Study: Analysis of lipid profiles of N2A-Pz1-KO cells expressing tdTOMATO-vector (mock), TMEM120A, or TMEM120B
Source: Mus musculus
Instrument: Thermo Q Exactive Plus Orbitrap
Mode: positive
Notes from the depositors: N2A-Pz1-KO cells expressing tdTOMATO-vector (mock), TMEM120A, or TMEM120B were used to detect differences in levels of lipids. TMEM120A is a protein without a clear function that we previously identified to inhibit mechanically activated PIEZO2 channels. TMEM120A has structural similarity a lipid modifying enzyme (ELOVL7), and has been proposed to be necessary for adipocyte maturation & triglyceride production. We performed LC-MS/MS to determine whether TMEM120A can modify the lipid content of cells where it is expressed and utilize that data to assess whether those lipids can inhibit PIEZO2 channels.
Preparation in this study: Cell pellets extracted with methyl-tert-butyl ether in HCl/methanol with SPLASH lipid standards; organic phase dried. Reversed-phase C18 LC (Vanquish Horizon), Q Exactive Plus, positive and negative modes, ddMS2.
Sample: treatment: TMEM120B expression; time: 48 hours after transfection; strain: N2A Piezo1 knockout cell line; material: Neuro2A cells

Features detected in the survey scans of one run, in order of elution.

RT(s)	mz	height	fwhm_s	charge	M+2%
505	416.3361	5.7e5	12	-	-
505	492.3074	2.7e5	19	-	-
505	558.3739	1.1e5	9	-	-
505	620.4354	9.1e4	13	-	-
505	326.3774	3.0e5	12	-	-
505	354.2762	2.2e5	13	-	-
505	324.2498	1.8e5	17	-	-
505	665.2660	1.4e5	10	-	-
505	328.2475	9.3e4	9	-	-
506	300.2890	3.8e5	11	-	-
506	526.2767	2.1e5	25	-	-
506	630.4255	1.1e5	14	-	-
506	475.2834	1.1e5	7	-	-
506	619.2842	9.3e4	14	-	-
506	314.3409	6.1e5	12	1	-
506	335.2783	3.3e5	12	-	-
506	421.2315	2.7e5	13	1	-
506	472.3388	2.4e5	15	-	-
506	408.2853	1.8e5	16	-	-
506	444.3075	1.7e5	12	-	-
506	451.3344	1.4e5	11	-	-
506	475.1615	1.2e5	10	-	-
507	597.3023	3.5e5	17	-	-
507	337.2728	1.4e5	15	-	-
507	643.2840	5.6e5	11	-	-
507	629.4221	3.0e5	13	-	-
507	471.2707	2.2e5	8	-	-
507	335.1245	1.6e5	10	-	-
507	301.2923	1.3e5	12	-	-
507	480.3074	1.1e5	9	-	-
507	695.3386	1.1e5	5	-	-
508	474.2799	3.6e5	11	-	-
508	381.2552	2.2e5	12	-	-
508	502.3760	1.6e5	7	-	-
508	673.4482	1.5e5	13	-	-
508	303.2715	1.4e5	12	-	-
508	572.2886	1.1e5	7	-	-
508	358.2007	1.1e5	11	-	-
508	397.3344	9.2e4	7	-	-
508	465.2062	3.1e5	16	1	-
508	368.2914	2.3e5	17	-	-
508	371.3259	2.3e5	9	-	-
508	781.4455	1.5e5	10	-	-
508	400.2471	1.1e5	13	-	-
509	409.2340	3.4e5	15	-	-
509	305.1587	1.7e5	11	-	-
509	360.2891	1.7e5	14	1	-
509	644.2874	1.6e5	12	-	-
509	392.2632	8.0e5	17	-	-
509	546.2816	6.4e5	12	1	-
509	324.2162	3.3e5	19	1	-
509	405.1851	1.9e5	16	1	-
509	453.2602	1.2e5	9	-	-
509	412.3413	8.5e4	11	-	-
510	313.1427	8.2e5	12	1	-
510	487.3578	7.7e5	14	1	-
510	522.2817	6.8e5	16	1	-
510	738.4619	6.7e5	10	1	-
510	420.2945	6.2e5	17	-	-
510	661.3543	3.1e5	12	1	-
510	401.2561	1.8e5	9	-	-
510	544.3583	1.1e5	13	-	-
510	460.3259	1.0e5	16	-	-
510	759.3910	9.3e4	10	-	-
510	398.3256	7.8e5	15	1	-
510	419.2741	2.7e5	16	-	-
510	810.5558	1.2e5	5	-	-
510	371.1620	1.0e5	13	-	-
510	497.1437	1.0e5	4	-	-
510	386.2107	9.6e4	8	-	-
510	365.2076	8.8e4	6	-	-
511	745.4233	6.6e5	13	1	-
511	380.2785	5.8e5	18	1	-
511	391.2233	1.9e5	5	-	-
511	476.3571	1.2e5	15	-	-
511	349.1801	9.4e4	12	-	-
511	576.2920	8.3e4	13	-	-
512	393.2668	1.7e5	14	-	-
512	374.3048	1.5e5	15	-	-
512	740.4684	9.0e4	11	-	-
512	544.2637	8.4e4	10	-	-
512	396.3310	2.8e5	12	-	-
512	343.1897	1.9e5	12	-	-
512	450.2606	1.8e5	18	-	-
512	532.3833	1.5e5	15	-	-
512	592.2633	1.4e5	10	-	-
512	424.2685	1.3e5	12	-	-
512	414.2628	1.2e5	9	-	-
513	344.2246	2.0e5	13	1	-
513	352.2475	1.7e5	5	-	-
513	374.3430	1.6e5	12	-	-
513	421.2978	1.5e5	15	-	-
513	386.3255	1.1e5	13	-	-
513	510.2818	1.6e5	9	1	-
513	332.3151	1.5e5	16	1	-
513	653.9984	8.7e4	5	-	-
514	579.2918	2.7e5	14	1	-
514	766.5293	1.2e5	9	1	-
514	302.1436	2.1e5	14	-	-
514	389.1107	2.0e5	10	1	-
514	493.3111	1.1e5	12	-	-
515	582.2478	1.1e5	12	-	-
515	509.2864	1.1e5	11	-	-
515	557.2864	9.7e4	14	-	-
515	550.2760	2.3e5	31	-	-
515	506.2635	8.7e4	9	-	-
516	471.3157	9.7e4	12	-	-
517	310.2344	1.2e5	4	-	-
517	444.3312	1.1e5	16	-	-
518	556.4408	2.1e5	13	-	-
518	722.5033	1.7e5	9	1	-
518	302.3046	1.3e5	11	-	-
520	678.4771	1.8e5	14	1	-
520	776.5710	1.4e5	16	-	-
520	336.2736	1.4e5	17	-	-
520	319.2233	1.2e5	10	-	-
520	647.3177	1.1e5	9	-	-
520	400.3049	9.8e4	13	-	-
520	379.2236	8.4e4	10	-	-
521	555.2918	5.4e5	12	1	6
521	595.2838	1.3e5	11	-	-
521	594.2791	1.0e5	19	-	-
521	419.3149	8.9e4	22	-	-
521	820.5973	8.8e4	13	-	-
522	322.2944	2.7e5	20	1	-
522	732.5451	2.1e5	14	-	-
522	564.3051	1.0e5	11	1	-
522	570.3390	7.6e5	25	1	6
522	435.2497	1.6e5	16	-	-
522	592.3209	1.2e5	22	-	-
523	305.2679	1.5e5	18	-	-
523	519.3264	1.1e5	24	-	-
523	357.3549	8.8e4	17	-	-
523	520.3193	1.4e5	16	-	-
524	363.2883	3.3e5	13	1	-
524	512.4148	3.3e5	13	1	-
524	402.3569	3.2e5	13	1	-
524	635.4545	1.1e5	11	1	-
524	733.5484	9.2e4	13	-	-
526	498.2814	6.8e5	13	1	-
526	518.3231	4.2e5	16	-	-
526	459.2496	3.0e5	12	-	-
526	356.2787	1.9e5	12	-	-
526	549.3007	1.8e5	16	1	-
526	689.5223	1.2e5	15	-	-
526	350.2892	1.0e5	19	-	-
526	634.4511	2.7e5	13	-	-
527	655.3145	5.7e5	10	1	8
527	598.3073	1.3e5	24	-	-
527	548.2972	6.2e5	16	-	-
528	688.5190	3.1e5	13	-	-
528	311.2573	2.7e5	17	-	-
528	608.2630	1.1e5	12	1	-
528	601.2824	8.4e4	10	-	-
528	522.2582	3.9e5	11	1	-
528	468.3885	3.6e5	14	-	-
528	497.3315	2.3e5	15	1	-
528	449.2653	8.3e4	8	1	-
529	590.4250	4.2e5	12	-	-
529	356.3515	3.4e5	18	-	-
529	672.3412	1.9e5	10	1	-
529	485.2866	5.8e5	11	1	-
529	467.2761	2.7e5	10	-	-
529	360.3616	1.5e5	11	-	-
529	342.3359	9.8e4	13	-	-
529	454.3730	9.1e4	11	-	-
530	552.2923	1.2e5	27	-	-
530	414.3570	1.2e5	16	-	-
530	469.3922	1.1e5	11	-	-
530	312.3253	9.4e4	17	-	-
530	640.3444	2.8e5	17	-	-
530	577.3830	1.3e5	9	-	-
531	644.4929	4.2e5	14	1	9
531	532.2790	2.1e5	15	-	-
531	645.2997	1.8e5	18	1	-
531	363.2277	1.5e5	8	-	-
531	605.3072	7.5e5	11	1	7
531	313.2558	1.6e5	12	-	-
531	375.2369	1.0e5	10	-	-
532	616.3443	4.5e5	13	1	9
532	477.2797	4.4e5	18	-	-
533	312.2525	8.0e5	13	-	-
533	340.2841	1.4e5	11	-	-
533	425.3656	1.0e5	10	-	-
533	641.3477	9.1e4	16	-	-
533	546.3989	5.4e5	13	-	-
533	317.2079	2.3e5	13	1	-
533	457.2320	1.5e5	11	-	-
533	591.4286	1.3e5	12	-	-
533	555.3756	1.3e5	9	1	-
534	600.4669	4.8e5	15	-	-
534	570.3753	2.6e5	11	-	-
534	496.2402	1.5e5	12	-	-
534	498.2578	1.2e5	17	-	-
534	1050.5863	9.0e4	6	-	-
535	369.1242	7.5e5	12	-	-
535	386.1506	1.3e5	12	-	-
535	339.1948	9.9e4	13	-	-
535	424.3624	3.7e5	15	-	-
535	358.2403	1.2e5	17	-	-
536	546.2793	5.1e5	12	1	-
536	975.5659	9.1e4	8	1	-
536	425.2137	4.5e5	12	-	-
536	470.2446	4.4e5	11	1	-
536	329.1587	3.0e5	12	1	-
536	329.2104	2.1e5	15	-	-
536	547.4025	1.9e5	13	-	-
536	538.3128	1.4e5	15	-	-
536	568.2611	1.2e5	10	-	-
536	410.3468	9.5e4	15	-	-
536	903.5452	9.3e4	9	-	-
536	364.2320	9.1e4	12	-	-
537	456.2288	4.6e5	11	-	-
537	370.1275	2.0e5	10	-	-
537	476.3105	1.5e5	11	-	-
537	475.2618	3.3e5	14	-	-
537	448.2899	2.8e5	13	1	-
537	455.2843	9.3e4	13	-	-
538	504.3519	8.1e5	13	1	-
538	380.3362	2.7e5	14	-	-
538	559.3231	2.1e5	11	1	-
538	455.3314	2.3e5	12	-	-
538	476.3209	1.5e5	12	-	-
538	414.1820	1.0e5	13	-	-
538	740.4330	9.7e4	23	-	-
539	528.3649	4.1e5	11	-	-
539	518.3462	1.7e5	11	1	-
539	366.3206	1.3e5	11	-	-
539	434.2657	1.0e5	15	-	-
540	502.3726	5.5e5	12	1	-
540	314.2762	1.1e5	19	-	-
540	412.2532	1.0e5	13	-	-
540	429.2799	8.3e4	13	-	-
540	533.2838	3.0e5	11	1	-
540	834.6130	1.5e5	9	1	-
541	528.3285	1.7e5	8	-	-
541	601.4702	1.6e5	15	-	-
541	513.3086	9.9e4	10	-	-
541	529.3682	1.2e5	12	-	-
541	304.2838	1.2e5	12	-	-
542	393.2392	6.1e5	16	-	-
542	570.4565	1.9e5	17	-	-
542	475.2812	1.8e5	10	-	-
542	433.2318	1.1e5	13	-	-
542	426.2171	1.0e5	11	-	-
542	512.3056	6.0e5	12	-	-
542	424.3413	2.7e5	22	1	-
542	626.4015	1.3e5	10	-	-
542	331.2836	9.8e4	14	-	-
542	728.4330	9.1e4	27	1	-
543	346.3308	4.3e5	13	1	-
543	411.2497	4.1e5	15	-	-
543	428.2764	3.4e5	16	-	-
543	365.3043	3.0e5	13	1	-
543	428.3726	1.9e5	13	1	-
543	513.4181	1.7e5	17	-	-
543	484.3025	1.5e5	11	1	-
543	430.4246	9.5e4	12	-	-
543	574.3129	5.6e5	12	1	-
543	649.3336	8.8e4	11	-	-
543	363.2269	8.4e4	8	-	-
544	313.2729	5.0e5	18	-	-
544	550.3470	1.3e5	10	-	-
544	316.2839	1.3e5	13	-	-
544	313.1539	1.1e5	13	-	-
544	360.3101	8.9e4	25	-	-
544	337.2729	1.9e5	16	1	-
544	319.2836	8.4e4	18	-	-
545	556.4409	5.9e5	15	1	-
545	526.4303	3.5e5	15	1	-
545	790.5869	2.4e5	13	-	-
545	953.5607	1.1e5	5	1	-
545	323.2548	8.9e4	22	-	-
546	458.3467	4.2e5	13	-	-
546	590.3206	5.1e5	12	1	-
546	332.2788	3.2e5	13	1	-
546	361.2729	2.3e5	14	1	-
546	336.3100	1.9e5	15	1	-
546	791.5904	1.2e5	12	-	-
546	353.2653	1.1e5	13	-	-
546	406.3883	8.6e4	12	-	-
547	309.2028	7.6e5	13	1	-
547	301.2367	3.3e5	13	1	-
547	374.3257	2.6e5	14	-	-
547	301.2156	1.3e5	16	-	-
547	345.2264	1.0e5	16	-	-
547	596.3911	8.5e4	13	-	-
547	746.5608	3.3e5	14	1	13
547	455.3487	3.3e5	9	-	-
548	522.3452	5.0e5	13	1	-
548	323.2185	3.8e5	9	1	-
548	543.3242	5.2e5	15	-	-
548	305.2678	1.5e5	12	-	-
548	459.3500	1.4e5	12	-	-
548	440.2765	1.4e5	11	-	-
548	346.2944	1.3e5	12	-	-
548	388.3413	1.0e5	15	-	-
549	512.4148	5.6e5	17	-	-
549	311.2937	1.9e5	10	1	-
549	586.3420	1.7e5	7	-	-
549	469.3921	1.6e5	15	-	-
549	383.3299	1.6e5	9	-	-
549	456.3522	9.6e4	10	-	-
549	647.3154	1.7e5	10	-	-
549	318.2632	1.6e5	13	-	-
550	482.4043	4.0e5	19	-	-
550	310.2369	3.1e5	12	-	-
550	444.3093	9.8e4	15	-	-
550	625.3336	8.3e5	16	1	7
550	607.3230	7.1e5	12	1	-
550	702.5347	5.1e5	14	1	13
550	585.3387	4.3e5	10	-	-
550	343.3756	3.0e5	12	-	-
550	459.2473	2.3e5	15	-	-
550	642.3601	1.7e5	16	1	-
551	419.2549	6.0e5	16	1	-
551	461.2653	1.7e5	18	-	-
551	451.2813	1.5e5	10	-	-
551	471.2482	1.3e5	10	-	-
551	397.2899	9.1e4	16	-	-
552	328.3203	1.9e5	13	-	-
552	457.2324	1.4e5	11	-	-
552	724.4381	9.0e4	24	-	-
552	484.2813	1.1e5	10	-	-
552	558.2944	8.5e4	12	-	-
553	530.3210	6.3e5	10	-	-
553	444.3675	3.4e5	13	1	-
553	483.4078	1.3e5	17	-	-
553	551.3162	1.2e5	9	-	-
553	460.2800	1.0e5	3	-	-
554	480.3440	6.6e5	15	1	-
554	1003.5766	5.2e5	8	1	-
554	414.3206	3.1e5	13	1	-
554	319.1897	1.9e5	13	-	-
554	532.3389	1.1e5	11	-	-
554	1020.6080	9.2e4	6	1	-
554	402.3933	8.8e4	5	-	-
554	1043.6049	8.8e4	6	1	-
554	468.3888	6.3e5	17	-	-
554	522.3352	2.9e5	10	1	-
554	312.3617	2.9e5	13	-	-
554	376.3413	2.7e5	13	-	-
554	1027.5764	2.6e5	7	1	-
554	554.3804	2.3e5	16	-	-
554	1025.5587	1.4e5	8	-	-
554	480.1565	1.4e5	11	-	-
554	742.4488	1.0e5	27	-	-
554	973.6233	9.3e4	7	-	-
555	550.3129	4.2e5	18	-	-
555	438.3780	4.1e5	17	-	-
555	955.5766	1.5e5	10	-	-
555	658.5086	6.5e5	12	1	11
555	979.5767	4.5e5	8	1	20
555	610.3702	1.5e5	10	1	-
555	603.4121	1.1e5	10	-	-
555	556.2107	9.8e4	13	-	-
555	362.3256	8.8e4	12	-	-
556	463.1300	1.6e5	12	1	-
556	402.3742	3.0e5	11	1	-
556	546.2557	2.4e5	19	1	-
556	1001.5585	1.5e5	8	1	-
556	540.2480	1.2e5	10	1	-
557	311.2184	2.7e5	13	1	-
557	330.2995	2.3e5	12	1	-
557	334.2944	1.6e5	12	-	-
557	715.3649	1.2e5	10	-	-
557	439.3815	1.1e5	21	-	-
557	440.3727	1.0e5	14	-	-
557	1026.5611	9.1e4	9	-	-
557	390.3569	8.5e4	15	-	-
558	624.3858	3.3e5	9	1	-
558	343.1899	1.5e5	6	-	-
558	436.2815	9.2e4	15	-	-
558	570.2557	8.3e4	12	-	-
558	394.2428	3.3e5	13	1	-
558	370.2944	3.0e5	15	-	-
558	399.1981	1.1e5	10	-	-
558	339.2499	8.6e4	15	-	-
558	460.2808	8.5e4	5	-	-
559	588.4681	1.9e5	6	-	-
559	344.3152	1.0e5	10	-	-
559	307.1896	9.4e4	12	-	-
559	490.2921	5.5e5	10	1	-
559	532.4054	8.4e4	14	-	-
560	321.2391	2.2e5	9	1	-
560	574.4526	3.8e5	6	1	-
560	372.3464	2.5e5	21	-	-
560	509.3301	1.4e5	6	-	-
561	592.3362	5.2e5	6	1	8
561	425.3659	1.5e5	20	-	-
561	488.2739	1.2e5	6	-	-
561	399.3572	2.2e5	8	1	-
561	331.2234	1.0e5	8	-	-
561	436.3775	9.1e4	10	-	-
561	554.3073	8.8e4	17	-	-
562	326.2682	4.9e5	14	1	-
562	321.2053	1.2e5	15	-	-
562	603.2982	9.0e4	5	-	-
562	424.3624	6.2e5	18	-	-
562	468.3443	3.3e5	8	1	-
